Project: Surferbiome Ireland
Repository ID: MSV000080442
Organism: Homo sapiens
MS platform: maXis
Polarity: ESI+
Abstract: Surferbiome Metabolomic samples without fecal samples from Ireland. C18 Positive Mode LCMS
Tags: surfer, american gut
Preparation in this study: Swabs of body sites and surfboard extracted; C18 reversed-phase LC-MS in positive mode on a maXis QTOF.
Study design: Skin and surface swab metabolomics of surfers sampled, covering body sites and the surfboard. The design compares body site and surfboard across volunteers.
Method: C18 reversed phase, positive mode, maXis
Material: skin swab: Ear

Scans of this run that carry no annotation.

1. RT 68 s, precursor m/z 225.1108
(86.0715 21); (97.0239 17); (125.1018 18); (127.1086 20); (149.1352 18); (155.1147 22); (163.1229 17); (166.9688 21); (181.8528 18); (191.1367 24);
(201.1209 20); (206.0816 21); (209.0744 23); (225.1077 100)

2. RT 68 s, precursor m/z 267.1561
(97.0277 23); (99.0075 22); (132.0982 23); (156.0767 27); (206.0986 24); (207.0357 23); (221.0720 24); (230.1069 24); (231.1384 25); (244.9783 23);
(249.1495 27); (250.1451 46); (256.0587 26); (267.1570 100)

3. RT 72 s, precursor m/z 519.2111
(114.0536 24); (159.0887 29); (188.0728 100); (189.0764 36); (205.0073 24); (205.0985 64); (206.1016 40); (271.0176 25); (271.0929 25); (279.1309 28);
(287.0068 27); (308.1713 31); (337.1024 32); (348.1705 24)

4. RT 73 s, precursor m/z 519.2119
(146.0592 16); (159.0962 14); (188.0698 77); (189.0733 28); (205.0963 100); (206.1015 24); (257.1351 16); (265.0265 15); (274.1518 18); (292.1381 14);
(337.1042 30); (344.0545 15); (349.1986 17); (405.0128 14)

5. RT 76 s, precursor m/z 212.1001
(95.0525 5); (105.0339 49); (123.0449 4); (127.9752 5); (135.1174 4); (146.8164 5); (147.0477 5); (149.0599 100); (150.0638 20); (151.0376 4);
(165.1119 6); (168.1396 4); (195.0308 4); (195.0656 6)

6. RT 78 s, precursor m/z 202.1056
(115.9766 65); (123.1155 34); (125.0774 35); (147.0815 38); (149.0652 39); (153.0226 35); (159.9663 35); (162.0003 36); (167.0786 38); (171.0286 48);
(183.1032 100); (185.0751 58); (185.1164 39); (202.1033 42)

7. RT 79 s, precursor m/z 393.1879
(149.0213 14); (149.0589 16); (183.0986 30); (199.0657 16); (205.0673 15); (205.0975 25); (233.0788 100); (234.0816 36); (234.1374 15); (261.1161 20);
(271.9284 16); (275.0514 16); (375.1652 23); (382.1625 16)

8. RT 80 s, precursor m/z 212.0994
(105.0336 46); (113.0624 4); (125.0609 4); (135.1453 4); (149.0604 100); (149.0966 4); (150.0635 22); (151.0440 4); (165.1222 4); (167.0660 4);
(168.0084 4); (168.0986 7); (193.0870 5); (195.0650 5)

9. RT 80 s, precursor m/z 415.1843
(146.0618 36); (188.0715 75); (189.0755 59); (190.2388 42); (203.0540 32); (205.0963 100); (213.1062 37); (246.9897 35); (253.0716 39); (267.1150 37);
(276.1536 34); (293.0647 37); (337.1034 38); (389.0951 33)

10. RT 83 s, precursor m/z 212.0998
(89.0608 5); (105.0326 45); (106.0362 10); (125.0605 8); (133.8865 5); (149.0600 100); (150.0628 13); (151.0396 6); (151.0618 5); (151.1106 5);
(167.0771 6); (175.0844 6); (177.0970 6); (195.1051 7)

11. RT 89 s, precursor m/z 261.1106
(113.0581 19); (127.0728 20); (127.1136 20); (133.1009 19); (143.1096 20); (145.1184 24); (152.9659 18); (160.0730 19); (192.9736 16); (216.1175 16);
(221.0634 19); (227.1667 24); (230.1183 18); (261.1136 100)

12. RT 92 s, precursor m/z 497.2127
(118.0840 14); (129.0547 11); (143.1045 11); (185.0812 19); (186.0869 11); (187.0907 11); (194.9976 11); (239.0600 12); (281.1048 11); (283.1541 11);
(302.0917 12); (336.3045 10); (337.1067 100); (338.1104 33)

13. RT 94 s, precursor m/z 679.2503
(165.0889 9); (235.0902 8); (243.8971 8); (262.0836 9); (275.0940 8); (279.8821 8); (302.0777 8); (335.1934 8); (337.1048 48); (338.1087 17);
(339.1207 8); (365.1359 100); (366.1394 21); (386.0776 10)

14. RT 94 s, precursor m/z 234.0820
(93.0764 27); (101.0574 25); (155.0876 28); (157.0843 24); (158.9258 34); (167.0768 30); (179.0146 37); (190.1290 44); (199.1301 22); (199.9978 21);
(214.1173 30); (217.1061 26); (217.1384 30); (234.0825 100)

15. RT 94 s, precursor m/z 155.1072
(95.0479 26); (95.0843 35); (97.9661 29); (109.1028 30); (111.0842 40); (113.0222 40); (113.9603 31); (119.0840 36); (124.0148 35); (127.1198 37);
(137.0612 30); (139.0741 30); (140.0651 33); (155.1040 100)

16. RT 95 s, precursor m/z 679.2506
(97.8854 7); (183.0963 6); (209.0315 8); (215.0608 7); (293.9827 7); (320.9936 7); (337.1035 44); (337.1725 6); (338.1107 11); (365.1359 100);
(366.1390 33); (367.2069 7); (425.1310 6); (445.2415 6)

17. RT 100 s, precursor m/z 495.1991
(100.9576 12); (101.0195 12); (132.0984 12); (134.0521 12); (167.0667 16); (185.0804 18); (186.0972 11); (222.0815 12); (227.0740 13); (281.1068 11);
(283.1107 12); (299.1106 11); (337.1039 100); (338.1076 26)

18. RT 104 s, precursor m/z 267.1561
(82.0244 29); (89.0290 28); (101.0655 26); (120.0798 24); (141.0928 29); (149.0966 28); (165.0942 32); (178.9989 24); (209.1122 53); (222.1556 39);
(231.1239 28); (248.1189 30); (249.1469 25); (267.1569 100)

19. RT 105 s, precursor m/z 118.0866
(116.9636 15); (117.1012 16); (118.0625 18); (118.0861 100); (118.1382 3)

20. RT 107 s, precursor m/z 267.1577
(97.1023 28); (126.0709 34); (137.1143 27); (141.0502 23); (141.1305 25); (183.1044 25); (207.1390 22); (223.0778 23); (225.1210 23); (249.1480 60);
(249.1844 27); (251.1997 21); (254.0686 28); (267.1564 100)

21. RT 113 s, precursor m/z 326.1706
(95.0603 39); (101.0614 31); (110.0704 33); (116.0687 38); (118.0869 64); (132.1075 35); (181.0658 38); (246.1655 41); (282.0813 35); (282.1815 53);
(285.1645 37); (307.1325 35); (310.1468 33); (326.1729 100)

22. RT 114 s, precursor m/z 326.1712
(110.0705 20); (122.0613 24); (130.0830 21); (138.1100 21); (155.0406 21); (156.0748 40); (159.0638 21); (172.0987 22); (223.1402 24); (246.0533 21);
(280.1669 21); (282.0881 20); (291.1133 20); (326.1719 100)

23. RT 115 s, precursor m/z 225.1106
(118.0905 53); (119.0840 94); (127.1199 59); (141.9605 63); (147.0815 93); (149.0586 90); (152.0699 67); (153.0889 60); (156.0744 61); (167.0717 100);
(169.0870 63); (201.0421 56); (209.1570 94); (215.1103 54)

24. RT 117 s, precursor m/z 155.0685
(95.0932 34); (99.0452 35); (109.0612 37); (109.0965 55); (110.0745 55); (112.9904 34); (113.0791 33); (136.0733 41); (137.0606 49); (137.0946 69);
(140.0274 32); (140.0471 38); (153.0519 41); (155.0678 100)

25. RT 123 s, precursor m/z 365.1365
(115.0900 9); (123.1156 8); (125.0953 8); (167.0692 13); (185.0821 12); (188.0626 9); (216.9687 8); (245.0690 10); (271.0605 9); (311.0222 10);
(343.0712 8); (355.1714 11); (357.3664 8); (365.1365 100)

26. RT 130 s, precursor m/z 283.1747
(107.0836 41); (114.0685 46); (133.0851 93); (139.0482 41); (151.1056 44); (161.0982 51); (177.1139 100); (211.0537 54); (223.0568 45); (223.0954 50);
(243.1339 64); (248.1348 43); (265.1089 40); (265.1357 60)

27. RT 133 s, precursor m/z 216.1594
(99.0417 43); (111.0749 25); (118.0850 28); (125.0633 28); (130.1239 29); (173.0832 25); (183.1009 30); (188.1280 25); (197.1187 38); (198.1498 34);
(199.0950 54); (200.1264 40); (201.1380 24); (216.1620 100)

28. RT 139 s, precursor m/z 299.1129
(99.0432 54); (122.8751 40); (153.0569 53); (167.0774 41); (175.0395 40); (178.0637 70); (185.0800 97); (197.0836 44); (209.0803 58); (257.2454 42);
(259.0642 45); (268.0705 100); (277.0765 64); (299.1102 47)

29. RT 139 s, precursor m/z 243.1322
(86.0948 41); (99.0452 100); (121.0836 40); (132.1037 58); (143.1062 54); (151.0710 52); (167.0690 63); (167.1050 61); (183.1430 39); (197.1301 63);
(207.1396 69); (225.1162 64); (225.1522 72); (243.1316 99)

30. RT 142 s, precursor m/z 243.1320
(86.0955 32); (123.0788 34); (125.0944 39); (132.1035 45); (149.0933 29); (167.1076 25); (183.0984 28); (197.1279 52); (200.1412 27); (207.1370 59);
(209.1538 43); (222.0990 26); (241.1389 24); (243.1342 100)

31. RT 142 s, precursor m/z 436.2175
(109.0301 13); (137.0636 40); (138.0590 14); (139.0424 14); (165.0905 39); (172.1012 14); (188.1033 14); (251.1267 17); (251.1532 16); (257.1382 100);
(258.1424 18); (293.7441 15); (418.2000 13); (421.1401 13)

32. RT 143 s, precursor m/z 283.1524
(105.0365 16); (105.0691 24); (120.0844 18); (123.0807 17); (141.0147 17); (159.1195 23); (175.1079 17); (212.1120 17); (213.2165 15); (242.1215 16);
(249.1766 17); (265.1412 34); (281.1485 19); (283.1525 100)

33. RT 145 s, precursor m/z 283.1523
(154.0569 16); (159.0811 13); (167.1172 23); (177.0915 17); (187.1121 16); (215.0285 13); (247.1293 14); (251.0874 12); (264.1599 15); (265.1047 28);
(265.1406 24); (265.1818 22); (281.1355 22); (283.1526 100)

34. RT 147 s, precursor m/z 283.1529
(85.0273 13); (111.0800 13); (113.0602 20); (119.0842 13); (134.0612 13); (183.0989 20); (247.1334 19); (248.1310 18); (261.0751 13); (265.1442 21);
(266.1509 15); (267.1565 23); (281.1396 17); (283.1528 100)

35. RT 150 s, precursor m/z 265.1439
(99.0495 42); (111.0402 55); (127.0795 51); (149.0916 42); (169.0611 42); (175.0704 51); (187.1096 68); (191.1170 39); (203.0709 52); (209.1206 49);
(244.0824 79); (247.1430 48); (249.1142 100); (249.1539 45)

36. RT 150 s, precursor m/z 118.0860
(107.0240 5); (118.0866 100)

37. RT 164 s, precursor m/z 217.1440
(76.0381 50); (114.0620 48); (155.0780 53); (173.0808 98); (174.0666 49); (181.0816 59); (181.1231 91); (183.1028 68); (195.1889 48); (199.0995 49);
(201.1171 49); (207.0586 49); (207.1073 68); (217.1456 100)

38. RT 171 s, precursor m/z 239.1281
(95.0467 38); (95.0895 36); (99.0867 38); (121.0618 38); (125.0685 36); (159.0786 48); (163.0755 86); (163.1167 42); (165.0658 38); (175.1079 58);
(185.1325 37); (192.0992 37); (223.1370 57); (239.1247 100)

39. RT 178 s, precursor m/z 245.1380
(123.0796 36); (125.0976 60); (127.0727 39); (131.0866 39); (153.1282 39); (172.1050 52); (183.1011 90); (189.1123 39); (191.1071 62); (199.0869 36);
(209.1151 100); (210.1220 41); (227.1299 37); (227.1635 47)

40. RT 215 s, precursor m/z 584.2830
(97.0670 10); (123.0868 13); (177.0931 12); (184.0734 100); (185.0771 10); (267.1541 16); (269.1426 10); (271.1126 10); (316.1133 11); (337.1015 10);
(581.2652 10); (581.3710 12); (582.3538 11); (584.2830 54)

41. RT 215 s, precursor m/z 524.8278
(89.0604 29); (133.0844 19); (174.0888 13); (221.1356 13); (233.0797 15); (265.1681 17); (316.1151 100); (317.1211 29); (325.0018 14); (337.1045 36);
(365.1338 16); (439.9221 13); (523.2473 13); (523.2919 28)

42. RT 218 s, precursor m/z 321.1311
(121.1047 9); (127.0749 7); (154.0594 8); (167.1163 8); (173.1290 8); (221.1076 8); (234.1035 8); (235.1284 11); (298.1414 8); (303.1810 8);
(305.1706 12); (319.1526 10); (319.1902 8); (321.1309 100)

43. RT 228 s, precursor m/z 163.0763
(89.9974 20); (105.0316 43); (118.0559 17); (131.0472 12); (135.0412 12); (137.0956 11); (143.9952 13); (146.0683 9); (163.0732 100)

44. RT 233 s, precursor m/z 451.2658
(97.0670 11); (175.0894 10); (183.1015 10); (223.1329 10); (245.1374 12); (251.1228 13); (294.1754 13); (413.2525 10); (431.2403 24); (435.2246 12);
(449.2173 20); (449.2481 47); (449.2857 13); (451.2664 100)

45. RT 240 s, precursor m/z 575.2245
(133.0831 9); (147.1152 6); (233.0785 8); (261.1109 36); (291.2183 5); (337.1052 100); (337.2131 5); (338.1069 17); (339.1122 6); (349.1931 5);
(363.1854 8); (365.1371 25); (366.1362 6); (461.2588 5)

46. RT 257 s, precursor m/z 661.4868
(149.1328 24); (155.1099 40); (173.1188 77); (184.0712 29); (195.1373 59); (201.1258 26); (213.1479 100); (277.2178 53); (295.2263 65); (331.1111 24);
(345.1490 26); (351.2124 25); (353.2305 26); (458.2664 27)

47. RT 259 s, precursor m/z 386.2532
(133.1015 58); (138.1302 50); (141.0926 32); (171.0995 39); (206.1587 64); (207.1073 48); (213.0993 34); (236.1061 34); (333.2354 41); (350.2395 32);
(352.2721 31); (368.2485 50); (369.2273 37); (386.2527 100)

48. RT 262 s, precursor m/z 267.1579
(85.0640 23); (113.0856 23); (137.0654 23); (137.0980 22); (143.1069 22); (153.0902 21); (189.0650 24); (209.1236 23); (209.1552 22); (233.1954 20);
(247.1053 23); (249.1507 35); (251.1982 39); (267.1555 100)

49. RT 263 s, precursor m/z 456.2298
(83.0501 19); (99.1105 21); (109.1020 17); (189.1172 30); (211.0928 38); (227.1307 19); (233.0808 17); (245.1407 18); (267.1190 54); (423.2394 23);
(437.2853 25); (453.7712 19); (454.2560 27); (456.2276 100)

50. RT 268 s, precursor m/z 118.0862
(94.9460 3); (118.0852 100)

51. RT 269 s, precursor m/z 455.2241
(99.0412 22); (117.1095 13); (139.1114 13); (163.1077 13); (253.1408 13); (260.0727 12); (262.1170 15); (297.1695 12); (337.2086 13); (367.1874 16);
(400.2303 13); (437.2751 19); (453.2788 19); (455.2229 100)

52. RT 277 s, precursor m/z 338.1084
(112.9883 22); (119.0884 38); (129.0930 20); (149.0572 56); (149.1329 21); (151.1130 20); (168.0907 21); (173.1151 36); (226.0924 22); (246.0875 24);
(297.1368 24); (312.2185 30); (336.2541 29); (338.1102 100)

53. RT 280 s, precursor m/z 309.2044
(101.0593 37); (111.0506 38); (119.0840 51); (153.0864 33); (193.1189 77); (205.2065 38); (207.0959 36); (257.1962 36); (273.1869 66); (281.1437 36);
(290.2081 45); (291.1940 92); (307.1601 36); (309.2014 100)

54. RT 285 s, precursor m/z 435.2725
(111.0800 22); (135.0827 12); (139.0482 18); (173.1134 18); (225.1143 12); (227.1281 14); (245.1400 17); (305.1891 13); (335.1781 25); (399.2433 23);
(415.2411 15); (433.2563 30); (433.2832 15); (435.2727 100)

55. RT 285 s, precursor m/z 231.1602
(95.0514 36); (99.0769 35); (120.8629 32); (124.0856 32); (139.1128 34); (149.0600 30); (153.0900 29); (154.1014 27); (167.0562 32); (185.1124 34);
(185.1569 30); (213.1451 31); (223.0569 29); (231.1568 100)

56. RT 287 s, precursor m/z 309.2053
(107.0692 37); (135.1151 29); (139.0717 31); (165.0965 35); (183.1096 31); (205.1171 29); (228.1535 31); (275.2079 61); (289.1763 29); (290.1936 32);
(290.2125 29); (291.1979 48); (293.1448 30); (309.2008 100)

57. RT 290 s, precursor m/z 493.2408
(125.0966 7); (139.0511 5); (231.1356 6); (249.1076 8); (280.2479 5); (303.1565 5); (311.2392 5); (333.1764 8); (342.1987 6); (491.2180 7);
(491.2498 12); (491.2918 5); (491.3016 6); (493.2416 100)

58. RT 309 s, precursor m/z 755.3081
(169.1015 20); (395.2527 18); (455.2101 15); (475.2120 16); (603.4675 15); (610.3823 16); (635.2686 16); (695.2905 32); (696.2899 31); (699.3152 18);
(739.4449 17); (752.4328 22); (753.3619 22); (755.3080 100)

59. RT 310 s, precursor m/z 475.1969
(89.0583 16); (105.0362 27); (117.0908 16); (149.0225 36); (149.0598 100); (150.0626 19); (163.0756 63); (193.0859 40); (341.1067 22); (342.1075 21);
(355.1682 20); (356.1654 26); (429.3398 15); (473.2559 32)

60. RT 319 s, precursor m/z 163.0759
(98.0152 19); (105.0321 87); (106.0350 14); (128.9416 10); (131.0607 21); (132.9632 18); (143.9998 15); (145.0058 20); (145.0225 29); (145.0993 16);
(146.0513 7); (163.0771 100)

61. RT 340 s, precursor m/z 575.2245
(149.0630 12); (189.1145 17); (227.1268 22); (257.2141 19); (261.1100 40); (261.1416 10); (279.2373 12); (299.2609 16); (337.1040 100); (338.1073 23);
(541.3407 10); (555.3102 14); (557.3272 11); (573.3476 12)

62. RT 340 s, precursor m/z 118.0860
(117.0692 34); (118.0278 17); (118.0867 100)

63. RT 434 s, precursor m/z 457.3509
(95.0867 3); (121.0997 4); (227.1777 4); (245.2259 12); (269.2218 5); (325.2894 18); (326.2909 9); (395.3286 4); (409.3495 4); (437.3454 4);
(439.3542 4); (441.3651 4); (455.3534 7); (457.3513 100)

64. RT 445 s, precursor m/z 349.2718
(109.1008 9); (133.0827 6); (149.0578 7); (150.1324 5); (151.0978 10); (161.1312 8); (167.1438 6); (209.2357 8); (304.2238 6); (313.2488 8);
(326.3941 7); (333.2982 8); (347.2548 11); (349.2733 100)

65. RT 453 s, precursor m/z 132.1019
(86.0961 28); (87.0963 11); (100.0090 13); (101.0114 13); (111.0192 12); (132.1004 100)

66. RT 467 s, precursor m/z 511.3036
(127.1489 8); (163.0771 7); (207.1074 8); (231.1196 9); (283.1849 8); (347.2142 12); (348.2224 9); (455.3123 9); (469.3732 8); (491.3182 8);
(493.4103 15); (508.3695 9); (509.3481 8); (511.3017 100)

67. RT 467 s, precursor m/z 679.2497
(117.0885 6); (166.0915 6); (177.1119 6); (233.1769 11); (243.1556 6); (309.2765 16); (310.2932 6); (337.1047 100); (338.1085 16); (365.1365 91);
(366.1400 13); (367.2829 6); (677.4352 6); (677.4694 7)

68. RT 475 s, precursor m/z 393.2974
(105.0324 11); (109.1006 18); (121.1187 12); (133.1015 20); (173.1275 21); (196.1733 13); (227.2020 23); (248.1122 14); (289.2946 11); (329.3216 13);
(377.3341 19); (378.3330 12); (391.3042 12); (393.2949 100)

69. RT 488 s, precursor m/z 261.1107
(123.9439 12); (143.0758 14); (151.0005 2); (152.1508 13); (163.1001 16); (173.0464 14); (189.1270 11); (199.1524 15); (200.9997 7); (225.1458 14);
(227.2086 15); (257.9359 9); (258.2680 9); (261.1104 100)

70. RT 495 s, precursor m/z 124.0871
(123.0449 8); (123.0913 19); (123.1243 6); (124.0415 10); (124.0873 100)

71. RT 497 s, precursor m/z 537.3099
(84.0860 4); (95.0836 4); (105.0353 5); (111.0843 4); (143.1073 9); (163.0759 5); (177.1125 7); (203.8054 4); (309.2777 5); (365.1360 5);
(396.3195 5); (534.4404 11); (535.3898 9); (537.3085 100)

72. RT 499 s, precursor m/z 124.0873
(107.0631 8); (124.0874 100)

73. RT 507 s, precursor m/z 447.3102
(105.0335 6); (121.0993 5); (135.1181 5); (143.1072 3); (149.0605 100); (150.0625 14); (211.0968 6); (213.1817 3); (219.2096 6); (281.2472 69);
(282.2520 16); (427.3592 3); (445.2279 8); (445.3276 20)

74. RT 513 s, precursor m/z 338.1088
(86.0238 7); (97.1030 6); (100.0788 6); (125.1355 6); (153.1655 6); (199.1950 6); (200.8875 6); (213.2170 6); (225.1703 7); (240.2288 6);
(256.1264 5); (311.3628 6); (321.3108 13); (338.1098 100)

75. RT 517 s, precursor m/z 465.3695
(93.0688 5); (149.0600 8); (149.1014 5); (221.1493 5); (227.2388 5); (243.1714 5); (281.2441 9); (421.3506 6); (423.3190 9); (451.3570 5);
(462.3568 5); (463.3409 8); (463.3769 17); (465.3708 100)

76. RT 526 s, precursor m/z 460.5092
(95.1041 84); (107.1078 84); (109.1243 100); (121.1253 65); (123.1438 51); (127.1367 56); (133.1281 59); (135.1439 78); (137.1605 57); (147.1460 68);
(153.1586 58); (163.1817 57); (177.2004 53); (217.2386 60)

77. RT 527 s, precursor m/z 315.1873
(102.1200 11); (105.0508 9); (135.1427 8); (138.8446 14); (149.0909 100); (150.0958 11); (150.8384 7); (189.1520 9); (254.1932 7); (262.2400 8);
(296.1462 9); (296.2078 10); (313.2983 9); (313.3405 8)

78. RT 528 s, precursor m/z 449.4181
(105.0549 16); (149.0540 3); (149.0910 71); (149.8707 3); (150.0920 8); (155.1093 3); (163.1082 9); (210.1562 3); (283.0577 3); (283.3220 100);
(284.3251 22); (285.3259 5); (411.4480 4); (447.4254 5)

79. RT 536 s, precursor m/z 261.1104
(109.0633 11); (123.0383 9); (126.0932 8); (162.0003 9); (174.2200 3); (176.0773 11); (183.1393 10); (195.1613 7); (216.1524 9); (227.1218 9);
(237.0204 6); (242.1339 4); (247.1957 7); (261.1119 100)

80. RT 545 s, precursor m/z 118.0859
(81.9055 2); (118.0864 100)

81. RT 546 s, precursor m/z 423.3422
(99.0965 17); (135.1380 16); (152.9957 17); (167.0791 17); (180.9897 76); (229.2202 18); (233.2555 17); (237.0500 36); (239.1563 16); (293.1160 19);
(311.1213 19); (407.3430 17); (421.2112 18); (423.3447 100)

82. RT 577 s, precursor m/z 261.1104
(113.0600 8); (143.1019 7); (149.0963 8); (163.8497 8); (169.0745 6); (170.0911 7); (185.0972 8); (192.0384 7); (204.0632 8); (208.1326 7);
(243.1182 6); (243.1554 6); (244.1607 5); (261.1089 100)

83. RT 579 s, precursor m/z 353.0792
(87.0450 37); (113.1004 40); (139.1140 31); (169.0741 44); (177.1261 37); (181.0872 33); (209.0746 34); (221.1138 31); (226.9691 30); (278.1059 32);
(351.1258 36); (351.2117 100); (351.2430 36); (353.0834 55)

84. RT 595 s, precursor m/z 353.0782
(90.9757 20); (216.9215 25); (218.9169 17); (226.0714 21); (226.9486 16); (240.8549 15); (249.1245 14); (293.1174 19); (295.1937 17); (311.0954 17);
(335.2259 17); (351.1180 28); (351.2134 47); (353.0767 100)

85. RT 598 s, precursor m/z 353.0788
(90.0615 11); (124.0848 11); (148.0836 9); (181.9039 10); (198.2251 10); (216.9246 10); (230.1385 14); (236.2528 10); (270.0401 10); (272.1544 11);
(279.0413 13); (307.1672 10); (324.3177 9); (353.0782 100)

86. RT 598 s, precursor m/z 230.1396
(80.9441 10); (109.9745 9); (120.9700 10); (124.0945 7); (149.1013 9); (150.1420 9); (153.0864 9); (165.9584 9); (166.9920 11); (191.1224 10);
(205.9961 10); (213.1238 8); (215.9770 10); (230.1407 100)

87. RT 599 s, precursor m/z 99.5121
(77.9988 26); (87.0031 90); (88.0219 100); (89.0016 28); (89.0194 29); (89.9408 19); (90.0011 19); (90.9598 20); (94.9420 19); (96.0114 21);
(96.1291 30); (97.0082 93); (97.0289 64); (98.0082 24)

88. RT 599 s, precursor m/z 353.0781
(115.1153 15); (230.1413 39); (233.9879 19); (234.9437 14); (248.8985 15); (254.9276 16); (260.0663 18); (287.0941 16); (288.8786 18); (295.1833 18);
(296.1608 16); (298.0899 17); (351.2109 25); (353.0786 100)

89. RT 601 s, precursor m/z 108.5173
(76.0156 23); (77.9972 28); (86.0073 36); (87.0042 100); (89.9427 26); (90.9484 30); (96.0099 90); (98.0127 25); (99.0096 24); (100.0101 28);
(101.0694 7)

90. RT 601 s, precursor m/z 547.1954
(114.0260 5); (125.0396 6); (158.1273 6); (176.8853 6); (185.9990 6); (221.1136 5); (233.0802 25); (234.0818 7); (337.1051 100); (338.1092 25);
(339.1073 5); (340.9386 5); (480.7483 7); (536.0724 6)
